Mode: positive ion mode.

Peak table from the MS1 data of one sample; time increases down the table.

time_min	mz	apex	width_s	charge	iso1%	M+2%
7.58	165.129	2.1e1	6	-	-	-
7.58	296.230	1.8e1	7	-	-	-
7.58	112.523	5.1e0	4	-	-	-
7.59	102.128	5.1e0	3	-	-	-
7.59	323.089	1.1e1	5	-	-	-
7.59	171.101	6.1e0	5	-	-	-
7.60	186.958	3.5e1	4	-	-	-
7.60	159.969	1.6e1	10	-	-	-
7.61	112.523	5.1e0	4	-	-	-
7.62	149.142	1.7e1	3	-	-	-
7.62	111.970	6.1e0	5	-	-	-
7.64	114.972	8.1e0	6	-	-	-
7.64	102.028	4.1e0	4	-	-	-
7.64	120.088	4.1e0	8	-	-	-
7.64	599.332	3.1e1	3	-	-	-
7.64	487.247	9.1e0	3	-	-	-
7.64	107.087	7.0e0	6	-	-	-
7.64	101.063	5.5e0	4	-	-	-
7.65	485.244	2.1e1	4	-	-	-
7.65	237.155	1.7e1	5	-	-	-
7.65	121.107	1.3e1	5	-	-	-
7.65	105.074	1.1e1	3	-	-	-
7.65	111.085	7.1e0	6	-	-	-
7.66	119.089	3.0e1	3	-	-	-
7.66	601.330	1.7e1	3	-	-	-
7.66	267.123	1.6e1	5	-	-	-
7.66	158.008	1.4e1	4	-	-	-
7.67	273.083	2.4e1	4	-	-	-
7.68	162.138	2.4e1	8	-	-	-
7.68	137.136	2.1e1	5	-	-	-
7.70	110.019	2.5e1	23	-	-	-
7.70	145.932	1.1e1	4	-	-	-
7.70	111.518	9.1e0	8	-	-	-
7.72	155.001	1.3e1	5	-	-	-
7.72	135.118	1.2e1	5	-	-	-
7.72	241.882	8.7e0	6	-	-	-
7.72	165.995	5.1e0	3	-	-	-
7.73	239.070	1.2e1	3	-	-	-
7.74	139.990	1.6e1	8	-	-	-
7.75	130.020	3.3e0	5	-	-	-
